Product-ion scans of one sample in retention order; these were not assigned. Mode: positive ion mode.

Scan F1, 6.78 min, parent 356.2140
{"m_z": [107.084, 111.044, 125.065, 133.102, 136.078, 137.061, 137.105, 147.121, 149.130, 161.094, 161.102, 162.105, 163.112, 164.103, 164.111, 175.113, 177.094, 213.164, 277.178, 301.325, 320.222, 321.223], "RelativeIntensity": [61, 156, 60, 61, 50, 999, 62, 57, 64, 76, 61, 54, 70, 58, 68, 59, 68, 91, 91, 83, 152, 66]}

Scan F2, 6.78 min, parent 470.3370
{"m_z": [85.033, 100.119, 107.055, 121.028, 143.048, 149.024, 150.022, 161.061, 184.138, 189.051, 189.064, 207.067, 208.069, 212.095, 219.183, 249.187, 265.108, 266.110, 309.145, 399.070, 409.264, 428.186], "RelativeIntensity": [11, 10, 15, 27, 14, 999, 10, 47, 21, 24, 20, 598, 20, 13, 11, 11, 374, 13, 12, 11, 11, 22]}

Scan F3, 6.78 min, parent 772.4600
{"m_z": [89.058, 121.068, 131.073, 133.084, 133.094, 134.093, 163.108, 165.091, 177.109, 209.119, 299.175, 353.212, 399.260, 508.168, 556.110, 612.774, 619.088, 651.254, 726.868, 755.424, 755.454, 772.469], "RelativeIntensity": [127, 194, 83, 245, 205, 86, 104, 300, 197, 280, 86, 145, 102, 159, 96, 114, 84, 86, 86, 236, 102, 999]}

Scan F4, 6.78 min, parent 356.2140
{"m_z": [107.085, 111.049, 118.132, 121.107, 135.116, 137.060, 149.100, 150.076, 151.077, 152.086, 157.108, 161.097, 179.102, 185.131, 203.180, 221.191, 231.179, 232.166, 277.183, 310.271, 320.226, 341.076], "RelativeIntensity": [71, 111, 70, 83, 74, 999, 140, 108, 77, 70, 70, 152, 70, 79, 146, 62, 218, 114, 154, 93, 311, 105]}

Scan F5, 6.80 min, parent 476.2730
{"m_z": [125.063, 184.086, 184.168, 308.132, 309.187, 319.393, 339.229, 343.234, 369.240, 387.248, 387.266, 388.258, 389.268, 399.267, 405.272, 415.240, 417.223, 441.299, 458.290, 459.250, 459.291, 460.241], "RelativeIntensity": [49, 59, 47, 57, 50, 45, 48, 45, 85, 140, 58, 50, 40, 63, 131, 47, 59, 44, 999, 44, 144, 49]}

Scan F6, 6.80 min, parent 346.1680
{"m_z": [91.056, 95.078, 114.096, 143.060, 149.094, 171.122, 177.225, 187.078, 207.059, 219.146, 219.874, 235.092, 262.134, 265.033, 273.157, 286.197, 295.134, 300.275, 305.169, 305.197, 309.053, 330.669], "RelativeIntensity": [321, 940, 416, 511, 333, 416, 345, 559, 571, 416, 488, 392, 607, 535, 369, 999, 357, 392, 523, 666, 488, 357]}

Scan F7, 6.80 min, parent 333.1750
{"m_z": [107.090, 115.074, 119.086, 121.069, 123.082, 124.995, 149.143, 153.014, 163.125, 177.100, 181.106, 203.121, 203.153, 204.094, 206.121, 238.046, 257.118, 258.036, 287.156, 293.178, 315.246, 333.170], "RelativeIntensity": [163, 176, 279, 195, 186, 186, 181, 195, 618, 204, 200, 209, 232, 195, 441, 181, 297, 195, 172, 237, 999, 574]}

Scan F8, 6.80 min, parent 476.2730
{"m_z": [129.113, 207.116, 216.016, 225.167, 277.146, 346.144, 349.206, 361.197, 363.191, 369.239, 387.251, 397.311, 398.276, 405.259, 414.253, 430.227, 433.263, 441.118, 458.291, 459.285, 459.308, 460.235], "RelativeIntensity": [46, 70, 63, 64, 89, 53, 54, 46, 85, 127, 217, 45, 59, 123, 45, 47, 53, 58, 999, 182, 174, 52]}

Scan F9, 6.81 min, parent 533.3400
{"m_z": [114.091, 161.136, 207.068, 236.074, 246.146, 248.225, 296.180, 309.163, 319.162, 383.156, 405.111, 416.433, 420.355, 425.203, 427.247, 433.315, 447.011, 489.282, 492.278, 516.231, 516.369, 517.283], "RelativeIntensity": [999, 630, 607, 575, 520, 465, 561, 849, 507, 452, 616, 452, 452, 452, 670, 849, 725, 465, 712, 616, 657, 589]}

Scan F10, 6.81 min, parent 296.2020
{"m_z": [95.087, 109.102, 123.081, 125.093, 125.106, 133.112, 139.074, 140.916, 144.093, 149.131, 151.080, 167.143, 178.137, 179.112, 181.110, 190.956, 195.139, 198.131, 225.171, 236.203, 268.194, 296.198], "RelativeIntensity": [144, 555, 178, 152, 160, 175, 379, 205, 156, 418, 163, 224, 228, 171, 296, 232, 999, 175, 186, 163, 160, 486]}

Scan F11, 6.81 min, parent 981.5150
{"m_z": [137.020, 153.134, 270.842, 391.753, 479.244, 593.033, 611.264, 722.256, 739.857, 752.304, 772.132, 776.375, 849.238, 900.258, 912.241, 923.147, 928.610, 937.368, 937.436, 940.219, 958.389, 981.528], "RelativeIntensity": [68, 66, 66, 72, 64, 60, 82, 60, 70, 64, 133, 90, 58, 86, 84, 58, 58, 56, 72, 62, 82, 999]}

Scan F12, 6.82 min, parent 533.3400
{"m_z": [105.068, 162.123, 170.116, 184.081, 194.080, 207.082, 220.188, 228.117, 291.000, 340.197, 351.227, 365.034, 366.421, 377.769, 381.330, 383.141, 429.245, 456.707, 464.123, 493.285, 498.352, 515.298], "RelativeIntensity": [485, 504, 633, 504, 386, 732, 435, 920, 415, 406, 445, 395, 406, 999, 425, 445, 573, 584, 573, 950, 425, 425]}

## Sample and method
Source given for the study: cover crops
Preparation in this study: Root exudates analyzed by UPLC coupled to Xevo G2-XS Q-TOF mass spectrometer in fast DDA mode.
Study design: Root exudates of about 19 cover crop species were profiled by untapped LC-MS/MS in data-dependent acquisition mode. Each species has about three replicates, alongside pooled QC and blank samples. The design supports comparing exudate profiles between species.
Material: root exudate
Project: CoverCrop RootExudates LCMS/MS DDA
MassIVE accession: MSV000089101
